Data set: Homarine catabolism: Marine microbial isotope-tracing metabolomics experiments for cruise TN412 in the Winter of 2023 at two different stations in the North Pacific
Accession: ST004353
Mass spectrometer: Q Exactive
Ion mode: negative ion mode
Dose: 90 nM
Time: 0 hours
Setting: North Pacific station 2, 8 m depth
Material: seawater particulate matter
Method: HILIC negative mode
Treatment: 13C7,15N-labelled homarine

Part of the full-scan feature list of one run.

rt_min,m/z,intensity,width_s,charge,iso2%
16.77,252.921,4.7e4,10,-,-
16.83,114.933,7.1e4,48,-,-
16.83,117.020,7.1e4,7,-,-
16.83,146.046,4.6e4,17,-,-
16.83,170.047,4.0e4,7,-,-
16.85,213.074,1.0e5,7,-,-
16.86,117.928,1.4e5,56,-,-
16.88,61.002,1.4e5,12,-,-
16.93,134.894,5.4e4,46,-,-
16.93,134.960,4.9e4,35,-,-
16.93,319.886,4.2e4,16,-,-
16.94,263.912,5.9e4,19,-,-
16.94,151.039,4.0e4,50,-,-
16.96,174.941,9.2e4,39,-,-
16.99,76.987,2.5e5,4,-,-
16.99,61.017,2.4e5,6,-,-
16.99,117.020,8.8e4,6,-,-
16.99,107.037,6.3e4,7,-,-
16.99,164.065,4.0e4,7,-,-
16.99,119.043,4.0e4,14,-,-
17.00,99.925,6.6e4,54,-,-
17.00,220.945,4.9e4,12,-,-
17.02,190.062,4.2e4,7,-,-
17.04,214.933,4.1e4,10,-,-
17.05,214.081,9.0e4,19,-,-
17.05,98.966,4.7e4,70,-,-
17.08,213.074,1.2e5,12,-,-
17.10,61.027,6.6e4,23,-,-
17.10,128.034,4.1e4,16,-,-
17.11,117.020,8.6e4,5,-,-
17.16,158.054,4.0e4,33,-,-
17.17,170.047,4.8e4,16,-,-
17.17,263.912,4.7e4,11,-,-
17.19,61.002,2.7e5,5,-,-
17.19,94.040,6.4e4,5,-,-
17.19,118.926,4.8e4,48,-,-
17.21,194.905,9.5e4,53,-,-
17.21,215.094,4.2e4,29,-,-
17.22,61.017,3.1e5,6,-,-
17.24,119.043,4.8e4,10,-,-
17.24,103.029,4.8e4,12,-,-
17.24,217.073,4.4e4,31,-,-
17.24,71.013,4.3e4,31,-,-
17.25,185.083,9.1e4,22,-,-
17.25,206.068,4.3e4,9,-,-
17.25,192.077,4.0e4,23,-,-
17.27,140.046,1.5e5,40,-,-
17.27,225.089,9.9e4,6,-,-
17.27,183.067,9.8e4,6,-,-
17.27,93.045,6.3e4,10,-,-
17.27,219.088,4.2e4,44,-,-
17.29,90.009,4.4e5,20,-,-
17.29,107.024,4.4e5,34,-,-
17.29,76.987,2.7e5,8,-,-
17.29,67.029,2.1e5,32,-,-
17.29,117.020,1.2e5,6,-,-
17.29,104.024,1.0e5,20,-,-
17.29,151.062,1.0e5,6,-,-
17.29,188.094,7.6e4,17,-,-
17.29,84.044,6.3e4,67,-,-
17.29,99.055,5.8e4,30,-,-
17.29,207.088,5.4e4,35,-,-
17.29,241.084,5.3e4,20,-,-
17.29,109.003,5.3e4,8,-,-
17.29,255.100,5.0e4,50,-,-
17.29,115.050,4.6e4,24,-,-
17.29,203.057,4.1e4,17,-,-
17.29,137.071,4.1e4,36,-,-
17.29,271.901,3.9e4,23,-,-
17.30,107.037,7.9e4,8,-,-
17.30,131.043,7.1e4,6,-,-
17.30,232.084,5.7e4,33,-,-
17.30,168.041,5.6e4,27,-,-
17.30,220.084,4.9e4,24,-,-
17.30,128.034,4.6e4,6,-,-
17.30,168.077,4.5e4,31,-,-
17.30,124.059,4.3e4,25,-,-
17.30,64.005,4.0e4,12,-,-
17.32,134.054,4.3e4,11,-,-
17.33,61.027,6.4e4,13,-,-
17.33,108.032,4.3e4,16,-,-
17.35,61.017,3.8e5,5,-,-
17.35,190.974,2.7e5,478,-,-
17.35,112.998,5.5e4,64,-,-
17.37,129.030,5.3e4,20,-,-
17.37,139.062,4.8e4,28,-,-
17.38,155.045,5.5e4,73,-,-
17.38,119.048,5.1e4,14,-,-
17.38,69.016,4.1e4,9,-,-
17.40,117.091,5.4e4,105,-,-
17.40,220.945,5.1e4,19,-,-
17.40,171.138,4.1e4,7,-,-
17.41,188.954,4.4e4,15,-,-
17.43,96.019,5.8e4,8,-,-
17.43,93.019,4.1e4,19,-,-
17.46,209.009,2.5e5,10,-,-
17.46,121.029,9.5e4,41,-,-
17.47,214.080,1.1e5,34,-,-
17.47,178.073,5.1e4,18,-,-
17.47,80.024,4.1e4,12,-,-
17.49,165.019,9.3e4,12,-,-
17.49,205.073,8.7e4,16,-,-
17.49,193.973,4.3e4,65,-,-
17.50,61.001,2.3e5,5,-,-
17.50,147.030,1.1e5,14,-,-
17.50,61.027,6.3e4,16,-,-
17.50,167.057,5.1e4,19,-,-
17.50,153.030,4.5e4,13,-,-
17.50,190.918,4.5e4,19,-,-
17.52,149.035,6.5e4,12,-,-
17.52,241.084,6.2e4,11,-,-
17.52,146.046,5.4e4,22,-,-
17.52,125.071,4.8e4,47,-,-
17.52,123.038,4.7e4,21,-,-
17.52,206.068,3.9e4,8,-,-
17.52,119.043,3.9e4,10,-,-
17.54,264.413,3.9e4,8,-,-
17.55,61.017,3.7e5,7,-,-
17.55,143.035,7.8e4,15,-,-
17.55,213.089,5.8e4,7,-,-
17.55,226.073,4.8e4,28,-,-
17.57,178.062,1.1e5,14,-,-
17.57,123.067,4.8e4,62,-,-
17.57,92.013,4.5e4,9,-,-
17.57,128.034,4.0e4,22,-,-
17.58,104.024,1.3e5,18,-,-
17.58,115.014,6.1e4,19,-,-
17.58,218.068,5.5e4,40,-,-
17.58,96.032,5.0e4,6,-,-
17.58,85.003,4.4e4,8,-,-
17.61,249.970,6.5e4,81,-,-
17.61,72.992,5.3e4,36,-,-
17.61,170.047,5.2e4,17,-,-
17.61,116.034,4.8e4,79,-,-
17.61,134.054,3.9e4,11,-,-
17.63,61.017,4.1e5,7,-,-
17.63,135.038,5.8e4,174,-,-
17.63,136.014,5.5e4,9,-,-
17.63,108.032,5.1e4,19,-,-
17.63,211.912,5.1e4,11,-,-
17.63,132.039,4.9e4,7,-,-
17.63,124.014,4.5e4,10,-,-
17.64,61.017,1.9e5,15,-,-
17.64,134.894,7.2e4,12,-,-
17.64,107.037,7.2e4,11,-,-
17.64,89.023,4.9e4,41,-,-
17.64,261.913,4.4e4,20,-,-
17.67,117.928,2.8e5,13,-,-
17.67,99.925,9.8e4,15,-,-
17.67,118.926,7.6e4,17,-,-
17.67,151.039,4.6e4,34,-,-
17.69,194.905,1.6e5,16,-,-
17.69,213.074,1.0e5,7,-,-
17.72,114.933,1.3e5,11,-,-
17.74,272.924,5.9e4,111,-,-
17.77,137.054,5.7e4,15,-,-
17.77,153.030,4.9e4,8,-,-
17.77,160.070,4.8e4,25,-,-
17.77,96.019,4.7e4,19,-,-
17.77,219.088,4.7e4,16,-,-
17.77,189.041,4.1e4,27,-,-
17.78,61.001,1.5e5,7,-,-
17.80,117.020,1.2e5,11,-,-
17.80,72.992,6.4e4,30,-,-
17.80,83.032,4.9e4,26,-,-
17.80,178.073,4.1e4,16,-,-
17.81,118.004,6.2e4,10,-,-
17.81,170.047,5.6e4,19,-,-
17.81,153.066,5.0e4,17,-,-
17.81,188.954,4.8e4,23,-,-
17.81,182.047,4.1e4,16,-,-
17.81,61.043,4.0e4,6,-,-
17.83,61.027,5.7e4,27,-,-
17.84,182.057,4.8e4,20,-,-
17.84,69.016,4.0e4,18,-,-
17.84,249.970,4.0e4,51,-,-
17.88,229.084,6.5e4,17,-,-
17.88,112.051,5.5e4,7,-,-
17.88,102.055,4.6e4,13,-,-
17.89,148.062,7.0e4,47,-,-
17.89,119.035,6.5e4,15,-,-
17.89,149.082,4.8e4,59,-,-
17.89,85.003,4.4e4,13,-,-
17.89,296.898,4.3e4,6,-,-
17.89,146.046,4.1e4,17,-,-
17.91,128.034,5.1e4,12,-,-
17.97,168.041,6.0e4,27,-,-
17.97,109.003,4.6e4,28,-,-
17.97,157.012,4.0e4,11,-,-
17.98,133.984,2.0e5,273,-,-
17.98,87.044,1.8e5,96,-,-
17.98,256.947,6.3e4,28,-,-
17.98,151.039,4.4e4,10,-,-
18.00,181.072,3.9e4,9,-,-
18.01,117.020,9.7e4,7,-,-
18.01,61.002,7.2e4,8,-,-
18.03,192.077,4.1e4,16,-,-
18.05,61.004,7.8e4,7,-,-
18.08,109.941,7.3e4,47,-,-
18.08,211.912,4.6e4,22,-,-
